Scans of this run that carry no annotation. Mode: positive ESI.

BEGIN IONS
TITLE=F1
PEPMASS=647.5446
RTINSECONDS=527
95.0471 10
124.9724 16
140.9644 15
142.9806 17
156.9592 17
158.9776 77
174.9732 100
175.9676 17
176.9949 18
181.0402 12
192.9861 29
197.0317 13
207.0946 12
211.0478 12
319.2248 49
320.2264 10
333.2419 15
335.2231 23
335.2583 14
347.2549 14
349.1719 10
351.0532 11
351.2456 10
365.3003 14
377.2513 15
395.2662 61
396.2629 22
647.5468 28
END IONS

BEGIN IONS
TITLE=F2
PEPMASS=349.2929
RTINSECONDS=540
95.0510 3
95.0860 2
105.0711 2
111.1160 3
126.1118 2
133.0858 5
145.0734 3
147.0791 4
149.0270 2
151.0423 2
163.0338 5
163.0774 4
164.0409 59
165.0472 100
166.0415 3
167.0411 8
167.0905 3
171.1360 3
185.1550 3
191.1008 2
234.1521 2
247.1619 2
263.0998 3
275.1446 2
295.1321 2
306.1323 4
347.2162 46
349.2957 4
END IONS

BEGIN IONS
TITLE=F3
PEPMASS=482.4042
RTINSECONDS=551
109.1007 3
133.0870 13
167.0555 7
177.1102 10
195.1252 5
207.0292 7
221.1395 3
223.0634 65
224.0626 11
225.0423 100
226.0431 21
227.0382 10
239.1478 7
281.0512 12
282.0471 3
283.0415 5
283.1724 16
285.0102 12
286.0107 4
299.0606 81
300.0608 37
301.0601 19
302.0561 3
303.0188 3
315.2892 3
355.0711 8
359.0276 4
465.3807 6
END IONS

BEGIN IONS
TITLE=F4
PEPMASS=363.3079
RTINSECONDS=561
119.0836 3
121.0560 3
121.1003 3
133.0870 4
149.0177 3
149.0638 3
152.0605 3
153.0692 17
154.0779 3
164.0396 6
165.0471 14
171.0779 3
175.0169 6
177.0697 3
196.1259 3
229.1943 3
232.0814 4
233.0349 4
233.1455 3
234.0441 3
251.0466 100
252.0454 12
301.2231 3
325.2305 3
345.1884 3
361.1869 3
361.2278 7
361.2689 13
END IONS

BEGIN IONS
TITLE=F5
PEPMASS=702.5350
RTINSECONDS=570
133.0860 100
165.1283 19
167.0518 17
177.1123 40
219.1757 21
223.0671 50
224.0628 16
225.0441 36
239.1639 15
277.2148 41
285.0089 34
295.1179 67
295.2246 43
299.0614 75
351.2526 37
355.0661 96
355.2809 67
356.0722 50
357.0672 23
359.0253 67
360.0295 23
371.0968 24
373.0758 20
429.0914 14
443.1659 24
461.1812 16
503.3026 30
631.4963 15
END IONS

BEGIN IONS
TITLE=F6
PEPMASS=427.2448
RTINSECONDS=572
95.0874 3
109.0988 2
127.1109 7
135.1181 2
137.0070 2
137.1327 2
147.1122 2
149.0236 11
150.0280 4
153.0063 4
155.0173 11
157.0211 2
171.0136 15
172.0121 3
173.0151 2
189.0157 18
190.0179 3
282.2764 2
301.1400 28
302.1457 6
315.1208 3
324.3210 10
325.3285 2
327.0777 4
369.1262 2
383.2224 3
425.2870 100
427.2449 17
END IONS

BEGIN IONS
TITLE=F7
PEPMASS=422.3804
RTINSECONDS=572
109.1022 1
113.0952 1
127.1112 19
128.1143 2
133.0874 3
137.0100 1
149.0233 18
155.0193 1
171.0145 6
171.1378 100
172.1402 14
173.1418 1
195.1239 4
407.2961 1
END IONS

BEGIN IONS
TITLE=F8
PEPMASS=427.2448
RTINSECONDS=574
149.0229 3
155.0184 1
171.0129 6
189.0175 2
301.1393 2
315.1176 1
324.3280 2
425.2863 100
END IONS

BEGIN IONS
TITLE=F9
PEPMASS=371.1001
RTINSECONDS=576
95.0843 6
109.1012 9
167.0579 7
169.0365 6
233.1512 7
259.0958 6
266.9977 25
268.0037 8
268.9793 24
269.9792 9
281.0522 5
283.0369 5
285.0086 100
286.0107 21
287.0062 12
287.1599 13
299.0607 35
300.0654 9
303.0180 24
315.1569 32
316.1620 5
317.2823 5
335.2926 15
336.2982 5
355.0691 7
368.4261 10
369.2956 40
369.4284 5
END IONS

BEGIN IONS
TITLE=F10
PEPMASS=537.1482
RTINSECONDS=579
167.0529 10
207.0300 8
223.0636 54
224.0629 14
225.0413 61
226.0431 18
256.2627 99
266.9999 9
268.9845 7
274.2743 9
281.0500 12
283.2616 51
284.2925 55
285.0093 94
286.0103 25
287.0044 12
299.0608 77
300.0616 29
301.0587 11
303.0193 28
311.2931 100
355.0684 84
356.0691 32
357.0672 11
359.0336 8
371.1000 12
373.0799 9
461.2748 14
END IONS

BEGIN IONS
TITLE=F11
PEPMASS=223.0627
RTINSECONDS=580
109.0771 12
133.0127 12
135.0934 13
151.1110 12
161.1061 13
166.0261 16
167.9913 19
191.0012 42
192.9825 15
196.9725 28
207.0316 100
209.0127 42
221.1996 12
END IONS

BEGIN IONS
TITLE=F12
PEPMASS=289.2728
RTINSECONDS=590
107.0728 33
109.0667 32
123.0787 85
134.0953 65
135.0781 57
136.0214 37
137.1028 37
147.0856 34
149.0893 44
160.1096 32
165.1269 38
166.9852 45
167.9985 53
193.1342 33
193.1618 32
247.1435 100
273.1504 32
274.1606 49
287.2013 59
287.2339 32
END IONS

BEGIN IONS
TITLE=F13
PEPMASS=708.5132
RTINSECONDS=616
223.0600 17
224.0626 12
225.0602 11
227.0393 8
286.0106 14
289.0049 6
300.0692 7
301.0645 13
302.0618 6
305.0173 7
355.0684 10
355.2901 10
356.0613 16
357.0594 7
358.0649 12
359.0566 8
361.0255 7
383.1459 7
439.2181 9
495.2642 75
496.2702 28
551.3286 84
552.3342 41
553.3344 8
607.3932 100
608.3929 38
663.4456 44
664.4641 17
END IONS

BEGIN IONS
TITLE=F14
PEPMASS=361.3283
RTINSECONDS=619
143.9938 3
149.0244 3
165.0770 3
189.0749 3
201.0909 50
202.0940 4
202.1243 3
203.1766 4
211.1412 3
213.1736 4
255.1723 15
257.1539 41
258.1547 7
259.1479 5
283.1675 7
285.1427 8
297.1794 3
298.1964 21
299.2004 27
311.1626 9
326.1916 8
327.1891 6
341.2094 100
342.2089 15
343.2077 9
343.2496 5
344.2798 3
359.2359 5
END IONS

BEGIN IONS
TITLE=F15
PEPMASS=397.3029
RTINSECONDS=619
107.0842 7
133.0987 4
161.1308 4
175.0152 100
178.1200 6
185.0957 6
191.1776 6
204.1438 4
225.1354 4
229.1245 12
249.1120 5
263.1049 4
265.1433 4
269.2183 4
279.1786 4
279.2644 5
285.1735 13
286.1701 4
291.1682 5
315.2305 4
337.1839 4
338.3452 4
354.3325 5
378.3022 5
383.2884 4
394.3588 4
395.2773 11
397.3000 37
END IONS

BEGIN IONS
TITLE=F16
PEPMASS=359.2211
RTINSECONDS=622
109.1034 4
123.1137 3
159.0805 4
179.0884 4
181.1617 3
201.0920 38
201.1296 4
203.0897 3
215.1418 3
243.1367 4
248.2015 3
255.1847 4
257.1536 36
258.1523 8
271.2065 5
283.1680 6
284.1679 3
298.1924 26
299.1971 29
300.2018 8
311.1613 12
313.2126 3
326.1867 16
327.1917 3
341.2082 100
342.2127 26
343.1939 3
357.2204 4
END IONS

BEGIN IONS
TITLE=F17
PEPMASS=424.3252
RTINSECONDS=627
107.0720 2
121.0998 3
133.0848 5
137.0068 11
138.0087 5
149.0262 3
151.0974 5
151.1479 3
153.0031 11
155.0188 33
156.0172 3
157.0102 3
157.1143 3
171.0132 100
172.0114 5
173.0104 7
175.1498 4
186.0634 2
191.1792 3
195.1208 6
225.0555 3
313.2053 9
331.2124 14
332.2179 6
370.2420 3
387.3240 5
407.2961 15
408.2993 6
END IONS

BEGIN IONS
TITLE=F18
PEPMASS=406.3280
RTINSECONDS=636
103.0372 5
109.1026 5
121.1031 6
137.0075 7
155.0227 7
163.0953 8
169.0282 5
171.0152 34
273.2592 5
360.3231 100
361.2506 8
361.3257 21
362.1652 5
362.3289 5
363.2511 5
364.1614 7
365.1928 5
406.3295 43
END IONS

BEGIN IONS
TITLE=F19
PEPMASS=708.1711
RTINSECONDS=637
167.0564 24
223.0632 48
224.0630 33
225.0607 55
227.0409 21
285.0120 29
286.0103 29
287.0095 42
288.0059 18
299.0635 54
300.0636 46
301.0587 61
302.0580 24
355.0695 54
356.0708 73
357.0666 100
358.0663 69
359.0295 33
359.0628 27
360.0295 39
361.0271 58
362.0253 37
373.1010 20
374.0930 17
375.0859 22
431.0869 18
432.0851 18
708.1711 56
END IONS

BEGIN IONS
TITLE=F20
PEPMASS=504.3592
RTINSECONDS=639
123.1138 3
124.0855 2
183.0909 4
184.0704 5
184.0957 2
185.0748 2
189.1003 2
219.1789 2
229.0960 14
229.1363 3
230.1002 4
235.0492 18
291.0692 2
291.1136 51
292.1224 9
321.1205 6
347.1757 100
348.1794 27
359.2474 4
361.1901 2
377.1866 7
399.2760 2
403.2355 20
404.2493 6
433.2576 3
459.3021 5
461.2723 4
485.3019 3
END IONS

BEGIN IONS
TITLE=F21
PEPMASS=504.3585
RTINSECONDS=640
130.0649 2
141.1284 2
147.1182 3
149.0177 2
156.0815 3
183.0927 3
184.0746 2
185.0796 2
211.0311 1
229.0221 2
229.0961 12
235.0538 36
236.0511 7
291.1146 56
292.1159 10
321.1330 3
347.1747 100
348.1770 14
349.1732 3
365.1833 2
377.1887 6
403.1637 2
403.2363 22
404.2364 2
459.2948 2
461.2721 2
485.3055 3
501.2981 1
END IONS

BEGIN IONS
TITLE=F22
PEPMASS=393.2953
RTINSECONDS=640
121.0291 3
140.0950 1
145.0959 1
149.0233 100
150.0274 11
167.0298 3
181.0799 1
206.1172 1
223.0067 2
281.1684 2
289.1413 2
301.2991 2
322.1833 1
349.2250 1
350.2072 3
391.2035 1
391.2616 1
393.2960 19
END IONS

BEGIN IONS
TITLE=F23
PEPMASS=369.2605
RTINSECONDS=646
133.0979 70
171.0129 72
200.0972 61
220.0159 54
268.2607 52
305.1361 55
308.1936 52
324.2299 70
325.2473 100
END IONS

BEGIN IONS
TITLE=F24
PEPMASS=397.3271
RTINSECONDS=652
95.0830 5
109.0962 4
123.0770 5
141.1379 5
142.1216 6
148.1183 4
149.1325 4
166.0994 5
175.0056 7
209.1176 5
219.1049 4
234.1108 8
259.2403 4
263.1829 5
282.2798 8
291.1298 6
291.1671 17
297.1098 5
336.2239 16
350.2085 7
351.2688 9
352.2188 5
353.2810 7
377.2321 8
395.2593 5
397.3307 100
END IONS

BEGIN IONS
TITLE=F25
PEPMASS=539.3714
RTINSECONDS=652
95.0873 2
109.1046 2
133.0832 3
181.1206 1
209.1508 3
243.2095 2
253.1145 2
256.2703 2
281.2918 15
282.2785 100
283.0388 2
283.2810 24
284.2854 4
285.0473 2
299.3014 7
300.3040 3
309.0218 2
311.2890 4
357.1611 4
371.1820 5
371.2157 3
394.0856 2
463.2515 2
499.2606 3
536.6053 3
537.2747 2
537.3506 4
539.3703 56
END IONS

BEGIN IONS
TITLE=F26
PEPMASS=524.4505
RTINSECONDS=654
133.0846 2
137.1317 2
142.0835 2
170.0470 1
172.0046 1
177.1147 1
189.0151 2
195.1369 1
252.0947 2
269.1095 2
270.3143 2
271.3117 2
283.1681 4
285.0359 2
295.0774 2
298.3406 2
299.3379 2
311.2911 3
336.3009 1
357.1960 4
371.2159 4
372.2276 1
452.1820 2
481.2096 3
508.3063 2
521.3929 2
522.2875 2
522.5952 100
END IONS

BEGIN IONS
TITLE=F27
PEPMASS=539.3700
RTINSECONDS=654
123.0437 2
133.0841 3
133.1074 2
158.0413 2
163.0797 2
179.1778 2
209.1490 4
211.0471 2
234.1106 2
240.2007 2
269.1125 2
281.2915 21
282.2298 3
282.2787 100
283.2807 13
284.2934 5
299.3036 9
300.3034 2
310.3018 2
311.2179 2
311.2943 3
357.1774 5
371.1781 4
499.2726 3
536.6149 3
537.3448 6
537.6090 2
539.3682 60
END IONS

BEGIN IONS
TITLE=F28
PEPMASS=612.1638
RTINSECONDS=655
133.0882 8
141.0928 12
167.0592 7
177.1112 12
221.1103 6
223.0615 99
224.0609 23
225.0469 26
226.0468 12
227.0312 6
281.0483 17
285.0096 8
297.0831 23
299.0619 100
300.0568 34
301.0597 18
311.2913 72
312.2981 15
355.0674 83
356.0675 21
357.0321 7
357.0650 16
371.0986 11
373.0785 13
517.2786 13
565.5577 6
609.3563 11
610.3997 7
END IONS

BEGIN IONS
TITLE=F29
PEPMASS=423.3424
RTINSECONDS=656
95.0849 4
130.9983 3
133.9949 4
149.0259 3
150.0248 4
174.1051 3
199.0955 3
211.1186 3
259.0946 3
260.1504 3
310.2181 9
311.2302 4
312.2236 3
336.2094 3
337.1985 3
403.2201 3
405.3683 3
421.2490 4
423.3442 100
END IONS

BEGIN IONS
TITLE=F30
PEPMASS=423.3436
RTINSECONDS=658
95.0854 5
111.1157 4
116.9749 3
128.0741 4
140.0661 3
171.0161 3
198.0919 5
214.0505 5
220.1713 3
228.1999 4
239.1396 4
269.1801 3
294.1082 3
310.2145 11
311.2116 3
317.1747 3
319.1660 4
331.2156 3
339.2416 3
351.2210 4
379.1981 3
379.2974 3
381.4408 3
421.2804 5
423.3427 100
END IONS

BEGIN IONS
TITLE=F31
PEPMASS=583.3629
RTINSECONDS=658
99.0809 4
159.0179 4
167.1063 30
174.9712 4
176.0713 5
180.0524 4
281.2925 4
282.2758 36
283.2797 6
299.3026 6
300.3094 5
311.2957 4
331.0759 4
345.1349 16
365.1815 4
367.1327 4
371.1590 5
401.1526 4
410.0747 4
451.1804 6
457.2553 11
471.2366 56
472.2402 18
581.3865 6
581.4127 8
583.3634 100
END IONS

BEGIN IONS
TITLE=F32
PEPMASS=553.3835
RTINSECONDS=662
163.0785 5
173.1536 4
189.1667 5
223.0643 17
223.1671 9
224.0669 4
225.0386 6
237.1783 4
268.2954 14
283.2620 7
285.0033 6
286.3075 4
287.0092 7
296.3038 5
299.0616 6
311.2950 7
355.0718 19
356.0685 7
371.0993 5
371.1785 4
371.2115 5
387.2637 4
393.1604 4
550.5292 5
550.6308 33
551.3799 17
551.6296 17
553.3815 100
END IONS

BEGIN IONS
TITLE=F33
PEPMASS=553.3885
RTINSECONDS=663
107.0879 3
111.1104 3
123.1196 3
167.1106 3
189.0145 4
211.0961 4
223.0648 6
223.1683 5
225.0406 8
225.0700 3
268.3201 4
285.0056 5
297.1895 3
299.0582 10
311.2931 4
313.1566 3
355.0681 9
371.1757 9
372.1796 3
385.2002 7
441.2879 3
455.3148 4
456.3015 3
550.6288 26
551.2775 5
551.3886 9
551.6296 21
553.3875 100
END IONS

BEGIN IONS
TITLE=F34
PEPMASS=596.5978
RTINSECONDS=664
124.0849 5
163.1142 7
227.2021 15
250.9995 5
261.1382 7
271.0958 5
281.3037 5
282.3157 6
283.2630 26
284.2649 8
285.2683 6
299.0627 5
310.3163 9
311.2944 76
312.3224 100
313.3229 29
321.2601 5
340.3589 37
341.3546 9
411.2623 5
517.2870 5
596.6023 91
END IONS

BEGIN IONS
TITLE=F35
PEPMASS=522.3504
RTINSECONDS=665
149.0270 33
154.9330 32
229.0896 34
270.3170 100
292.9902 30
306.1606 40
343.2536 30
376.2118 31
442.1997 30
452.1882 49
481.2766 33
483.3793 37
519.4319 45
520.4823 42
END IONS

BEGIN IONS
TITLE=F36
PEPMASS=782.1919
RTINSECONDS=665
167.0545 18
223.0635 46
224.0643 23
225.0605 27
285.0093 26
286.0077 17
287.0083 20
299.0623 58
300.0621 39
301.0596 52
302.0593 20
355.0689 77
356.0711 65
357.0672 100
358.0667 44
359.0280 39
359.0649 20
360.0288 38
361.0254 56
362.0262 18
371.1011 17
372.1026 21
373.0952 32
374.0938 20
375.0827 13
431.0893 24
432.0883 14
782.1887 76
END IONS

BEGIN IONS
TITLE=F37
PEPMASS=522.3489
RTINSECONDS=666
140.1079 37
149.1262 39
233.0865 48
253.0420 92
298.3438 62
309.0968 69
311.2910 48
357.1873 43
365.1675 100
389.2372 44
392.2462 38
395.3301 39
418.3398 42
END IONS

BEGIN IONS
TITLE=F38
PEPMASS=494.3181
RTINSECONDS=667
147.1167 8
148.1167 1
177.0104 3
253.0414 93
254.0446 11
271.0507 8
272.0541 1
309.1031 100
310.1071 18
311.1097 2
327.1158 8
328.1199 1
365.1664 79
366.1699 15
367.1736 2
383.1769 5
384.1823 2
421.2272 9
422.2329 3
477.2906 1
END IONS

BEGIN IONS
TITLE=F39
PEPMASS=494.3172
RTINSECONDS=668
147.1155 6
177.0103 2
253.0410 91
254.0451 13
255.0468 1
271.0518 8
309.1036 100
310.1059 16
327.1152 7
365.1657 84
366.1687 18
367.1753 2
383.1754 5
421.2285 8
422.2275 3
477.2898 1
END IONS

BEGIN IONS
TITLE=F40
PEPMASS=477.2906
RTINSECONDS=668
147.1192 6
148.1160 2
168.0662 2
177.0094 3
253.0419 100
254.0438 18
255.0420 2
271.0525 9
294.0652 2
308.0984 2
309.1046 42
310.1039 6
327.1212 2
365.1652 16
366.1802 3
421.2367 2
432.2066 2
475.2390 2
475.2842 2
END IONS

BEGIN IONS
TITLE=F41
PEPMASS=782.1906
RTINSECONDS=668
167.0553 23
223.0629 59
224.0643 23
225.0559 32
226.0434 17
227.0368 19
285.0083 34
286.0088 22
287.0059 26
299.0594 65
300.0604 46
301.0589 56
355.0689 78
356.0691 78
357.0670 100
358.0668 51
359.0280 41
359.0658 23
360.0266 34
361.0265 62
362.0278 22
371.0983 17
372.0997 14
373.0950 30
374.0937 19
375.0851 16
431.0837 24
782.1871 41
END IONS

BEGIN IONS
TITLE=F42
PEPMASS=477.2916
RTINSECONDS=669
147.1146 7
165.0025 2
177.0113 2
188.1472 2
195.0150 3
225.0483 2
227.0224 2
253.0416 100
254.0460 10
271.0587 8
272.0500 2
291.1110 4
309.1047 39
310.1061 11
311.1047 2
318.0836 2
327.1173 6
365.1674 11
366.1687 3
383.1766 2
432.2122 2
475.3242 3
475.3822 3
END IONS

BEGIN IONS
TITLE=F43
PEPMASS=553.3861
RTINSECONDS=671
114.0591 3
172.1389 10
183.1762 4
189.0119 3
223.0746 4
223.1722 6
225.0430 11
227.2009 6
229.0594 4
268.2966 5
283.2594 4
285.0109 7
286.0154 5
298.3507 5
299.0623 12
300.0623 4
311.2865 6
350.2171 6
355.0599 7
357.2058 5
361.1615 4
371.1786 4
371.2172 6
385.2075 5
550.6271 16
551.3116 5
551.6297 8
553.3870 100
END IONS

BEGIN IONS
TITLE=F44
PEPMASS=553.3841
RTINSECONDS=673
142.0516 8
171.1405 7
183.1702 5
189.0168 8
195.0246 4
197.1887 5
223.0608 6
223.1675 11
224.0667 5
225.0451 5
268.2993 5
281.0594 4
285.0115 6
298.3392 6
303.1905 4
355.0652 5
355.1758 4
357.2159 6
371.1805 5
371.2171 9
372.2221 4
385.1968 6
478.3428 4
550.5593 4
550.6252 13
551.3864 4
551.6285 9
553.3878 100
END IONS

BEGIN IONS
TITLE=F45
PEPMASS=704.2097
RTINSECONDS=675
167.0606 7
223.0643 75
224.0638 18
225.0456 22
281.0478 15
283.0469 7
285.0124 24
286.0112 14
287.0063 7
297.0829 7
299.0636 64
300.0571 13
301.0692 14
303.0108 7
343.0207 7
355.0724 100
356.0700 46
357.0684 12
359.0293 57
359.0643 11
360.0281 19
371.1095 7
373.0891 16
374.0864 9
415.0247 7
429.0880 9
473.3043 7
565.3910 7
END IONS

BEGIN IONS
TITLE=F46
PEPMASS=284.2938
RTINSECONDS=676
102.0961 7
114.1298 5
123.1247 4
126.0938 4
144.1386 4
145.1414 4
149.0079 4
149.1374 4
172.1672 6
179.1485 4
186.0752 4
198.0629 5
225.1567 7
226.1450 6
229.1634 4
238.1060 5
240.2704 5
247.2425 4
284.2962 100
END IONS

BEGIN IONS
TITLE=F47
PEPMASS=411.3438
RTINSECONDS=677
107.0807 4
123.0448 4
151.1116 4
156.1429 7
164.9993 5
167.0214 4
244.1172 3
256.1221 3
282.2853 11
307.2150 3
340.2527 3
342.2528 8
364.2223 4
365.2816 7
366.2075 4
366.3086 4
368.2332 3
409.2269 6
411.3418 100
END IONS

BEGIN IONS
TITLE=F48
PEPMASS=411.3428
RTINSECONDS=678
135.0492 4
156.1414 6
215.1977 5
225.1329 5
230.0453 5
237.1119 4
249.1467 5
282.2708 12
295.1162 5
300.0293 5
308.1521 4
339.2247 5
342.2365 5
343.2109 5
358.2639 5
409.2296 7
411.3420 100
END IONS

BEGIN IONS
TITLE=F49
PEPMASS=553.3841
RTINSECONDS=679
97.0993 4
123.1191 5
161.1302 4
165.0528 4
189.0120 8
197.1911 5
220.0944 7
223.0629 15
225.0421 6
251.2343 3
268.2944 9
270.3398 3
298.3469 4
299.0633 5
307.0334 4
355.0653 8
357.2038 11
369.2177 4
371.1869 7
371.2177 17
372.1815 4
372.2186 7
507.2558 4
550.6206 36
551.3320 4
551.3825 7
551.6337 25
553.3842 100
END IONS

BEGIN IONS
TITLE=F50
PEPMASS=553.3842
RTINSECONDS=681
127.1460 6
132.0927 6
149.0216 13
155.1842 5
183.0968 6
183.1747 8
189.0082 12
223.1657 13
225.0418 15
227.0209 10
238.1920 5
268.2976 6
279.1371 6
285.0049 6
286.0177 10
299.0646 5
355.0679 10
357.2018 18
371.2208 16
372.2279 12
384.2845 5
387.2344 12
487.2737 7
550.6283 32
551.2618 6
551.4030 11
551.6362 28
553.3860 100
END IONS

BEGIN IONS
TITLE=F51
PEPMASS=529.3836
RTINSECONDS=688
111.1003 5
149.0288 7
152.1399 6
155.1427 5
156.0294 5
188.1238 6
207.0998 5
225.0647 5
230.2003 6
272.0870 5
310.9636 5
315.1810 8
333.1620 24
341.2428 6
364.0134 6
414.1584 5
471.4220 6
473.3274 9
489.2593 7
526.3929 7
526.5461 6
527.3026 6
527.3661 6
527.4360 11
529.3857 100
END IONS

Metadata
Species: Staphylococcus aureus
Instrument: maXis
Sample: setting: anaerobic culture; strain: JE2; medium: BHI liquid medium; material: culture supernatant XAD16 extract; treatment: monoculture; method: C18 reversed phase, ESI positive, maXis Q-TOF
Study: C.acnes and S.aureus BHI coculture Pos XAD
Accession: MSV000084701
